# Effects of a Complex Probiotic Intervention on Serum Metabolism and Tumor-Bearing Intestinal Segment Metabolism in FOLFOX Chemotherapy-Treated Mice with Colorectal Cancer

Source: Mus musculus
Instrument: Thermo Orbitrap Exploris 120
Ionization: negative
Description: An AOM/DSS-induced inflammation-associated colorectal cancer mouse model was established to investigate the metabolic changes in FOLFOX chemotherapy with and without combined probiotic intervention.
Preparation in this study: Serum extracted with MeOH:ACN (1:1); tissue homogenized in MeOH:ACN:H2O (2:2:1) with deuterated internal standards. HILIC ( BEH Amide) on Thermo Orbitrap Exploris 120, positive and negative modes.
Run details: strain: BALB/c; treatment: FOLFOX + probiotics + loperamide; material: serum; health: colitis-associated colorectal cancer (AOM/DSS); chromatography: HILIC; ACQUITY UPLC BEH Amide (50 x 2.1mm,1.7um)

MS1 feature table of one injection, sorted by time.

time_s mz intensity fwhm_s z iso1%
49 239.091 2.0e6 5 1 12
49 280.066 1.4e6 11 1 12
49 171.986 5.0e5 9 - -
49 153.055 3.5e5 4 - -
49 221.081 3.0e5 5 - -
49 577.373 2.5e5 5 - -
49 789.576 2.5e5 9 1 39
49 313.201 2.4e5 8 - -
49 465.285 2.3e5 5 - -
49 93.034 2.3e5 5 - -
49 87.029 2.1e5 12 - -
49 405.263 2.0e5 4 - -
49 970.537 2.0e5 5 1 49
49 377.159 1.8e5 17 - -
49 162.939 1.7e5 7 - -
49 321.095 1.6e5 3 - -
49 365.063 1.5e5 3 - -
49 463.230 1.4e5 4 - -
49 118.992 1.2e5 5 - -
50 169.011 1.6e6 17 1 7
50 341.268 1.2e6 3 - -
50 146.965 1.0e6 9 - -
50 255.046 7.9e5 25 - -
50 157.050 6.7e5 6 - -
50 432.222 5.7e5 11 1 20
50 417.139 5.7e5 5 1 24
50 349.089 3.4e5 5 - -
50 278.051 2.5e5 10 - -
50 327.107 2.5e5 5 - -
50 302.087 2.4e5 4 - -
50 177.091 2.4e5 3 - -
50 493.280 2.3e5 3 - -
50 479.224 2.3e5 6 - -
50 445.206 1.7e5 5 - -
50 432.149 1.6e5 3 - -
50 473.201 1.5e5 5 - -
50 359.188 1.3e5 3 - -
50 295.066 1.3e5 4 - -
50 229.019 1.0e5 9 - -
50 339.253 1.4e6 3 - -
50 212.980 1.3e6 8 - -
50 87.012 9.9e5 11 - -
50 87.005 9.8e5 9 - -
50 112.015 9.4e5 4 - -
50 375.183 4.7e5 3 - -
50 187.046 3.7e5 3 - -
50 143.071 3.7e5 4 - -
50 155.020 3.5e5 3 - -
50 899.680 3.3e5 9 1 63
50 307.004 3.2e5 7 - -
50 170.996 3.1e5 8 - -
50 355.249 3.0e5 5 - -
50 87.013 2.6e5 17 - -
50 430.207 2.2e5 11 - -
50 187.959 2.0e5 9 - -
50 517.388 1.6e5 7 - -
50 344.959 1.5e5 5 - -
50 250.056 1.2e5 8 - -
51 195.087 9.4e5 5 - -
51 200.128 9.1e5 17 - -
51 87.045 5.8e5 2 - -
51 135.066 4.3e5 5 - -
51 365.088 3.7e5 12 - -
51 300.986 3.2e5 7 - -
51 368.214 2.8e5 9 - -
51 327.180 2.3e5 5 - -
51 595.491 2.0e5 5 - -
51 99.045 1.8e5 13 - -
51 223.081 1.7e5 4 - -
51 87.019 1.5e5 9 - -
51 144.967 1.4e5 9 - -
51 144.045 1.4e5 22 - -
51 897.667 1.2e5 9 - -
51 432.975 9.7e4 5 - -
51 174.055 1.5e6 3 - -
51 325.237 1.2e6 3 - -
51 130.066 6.0e5 3 - -
51 227.091 5.8e5 3 - -
51 327.253 5.6e5 3 - -
51 272.992 4.6e5 9 - -
51 399.183 2.9e5 3 - -
51 363.072 2.7e5 18 - -
51 254.014 2.1e5 15 - -
51 322.977 1.6e5 6 - -
51 116.043 1.4e5 19 - -
51 214.978 1.3e5 6 - -
52 257.175 1.7e6 3 - -
52 389.107 8.1e5 4 - -
52 364.089 2.3e5 7 - -
52 314.063 2.1e5 13 - -
52 337.068 1.8e5 3 - -
52 192.022 1.4e5 13 - -
52 299.185 1.3e5 7 - -
52 112.987 1.2e5 8 - -
52 330.037 1.2e5 11 - -
53 259.190 8.8e5 4 1 13
53 301.092 8.5e5 5 - -
53 361.113 8.1e5 5 1 21
53 173.118 6.7e5 6 - -
53 244.997 5.4e5 17 - -
53 287.185 5.2e5 4 - -
53 417.024 3.0e5 6 - -
53 433.001 2.7e5 7 - -
53 294.929 1.9e5 11 - -
53 296.926 1.6e5 9 - -
53 479.263 1.4e5 15 - -
53 555.315 1.4e5 4 - -
53 807.516 1.2e5 19 - -
53 407.980 1.1e5 8 - -
53 803.484 9.4e4 8 - -
53 115.039 1.8e6 3 - -
53 99.008 1.4e6 3 - -
53 89.013 1.0e6 14 - -
53 297.982 7.1e5 9 - -
53 329.232 6.8e5 9 - -
53 377.268 5.2e5 5 1 25
53 980.603 3.6e5 7 - -
53 411.009 1.8e5 5 - -
53 324.065 1.7e5 7 - -
53 587.005 1.0e5 6 - -
53 83.013 9.9e4 11 - -
53 392.005 8.9e4 7 - -
53 377.052 7.9e4 6 - -
54 191.019 1.8e6 17 - -
54 391.284 1.0e6 4 1 29
54 543.022 8.6e5 5 1 16
54 569.331 3.2e5 4 - -
54 479.299 3.0e5 3 - -
54 1006.619 3.0e5 7 1 69
54 186.987 2.6e5 9 - -
54 765.506 2.5e5 14 - -
54 618.953 2.3e5 7 - -
54 287.961 2.1e5 7 - -
54 1174.610 1.8e5 5 - -
54 860.534 1.7e5 15 - -
54 718.536 1.6e5 11 - -
54 589.247 1.6e5 7 - -
54 190.050 1.4e5 13 - -
54 858.519 1.2e5 11 - -
54 80.965 1.2e5 18 - -
55 982.621 1.8e6 6 1 60
55 518.002 1.6e6 7 1 14
55 669.019 1.5e6 5 1 28
55 502.028 1.0e6 7 1 13
55 323.002 8.5e5 8 - -
55 533.976 6.3e5 7 - -
55 229.143 5.9e5 15 - -
55 527.048 5.9e5 6 1 16
55 873.065 5.7e5 5 1 32
55 285.963 5.3e5 6 - -
55 139.001 4.9e5 7 - -
55 121.999 4.9e5 7 - -
55 1009.703 3.8e5 7 1 65
55 978.588 3.5e5 6 1 69
55 857.091 3.5e5 4 - -
55 930.590 2.9e5 5 1 49
55 127.014 2.5e5 6 - -
55 602.979 2.4e5 8 - -
55 974.016 2.0e5 4 - -
55 631.055 1.9e5 3 - -
55 296.956 1.8e5 5 - -
55 355.019 1.8e5 7 - -
55 899.595 1.8e5 6 1 69
55 172.040 1.6e5 15 - -
55 383.014 1.5e5 6 - -
55 72.561 1.5e5 3 - -
55 683.099 1.5e5 19 - -
55 350.088 1.5e5 6 - -
55 905.013 1.3e5 3 - -
55 233.154 1.2e5 26 - -
55 722.048 9.8e4 4 - -
55 634.927 8.5e4 5 - -
55 617.271 7.2e5 17 1 37
55 281.088 7.1e5 7 - -
55 279.033 6.9e5 9 - -
55 889.039 5.9e5 4 - -
55 335.077 5.1e5 6 - -
55 307.083 4.8e5 6 - -
55 215.022 4.0e5 9 - -
55 738.022 3.0e5 5 - -
55 753.996 2.7e5 5 - -
55 440.060 2.5e5 9 - -
55 558.996 2.2e5 6 - -
55 143.034 2.1e5 24 - -
55 1002.590 2.0e5 7 1 58
55 861.545 1.8e5 23 - -
55 456.990 1.7e5 7 - -
55 331.248 1.6e5 5 - -
55 349.057 1.6e5 4 - -
55 212.040 1.3e5 13 - -
55 1007.689 1.3e5 5 - -
55 70.786 1.3e5 3 - -
55 186.088 1.2e5 19 - -
55 82.954 9.7e4 4 - -
56 115.040 1.8e6 12 - -
56 129.019 1.6e6 23 - -
56 99.008 1.3e6 5 - -
56 424.086 5.0e5 8 1 19
56 382.113 4.0e5 15 1 21
56 480.307 2.3e5 17 - -
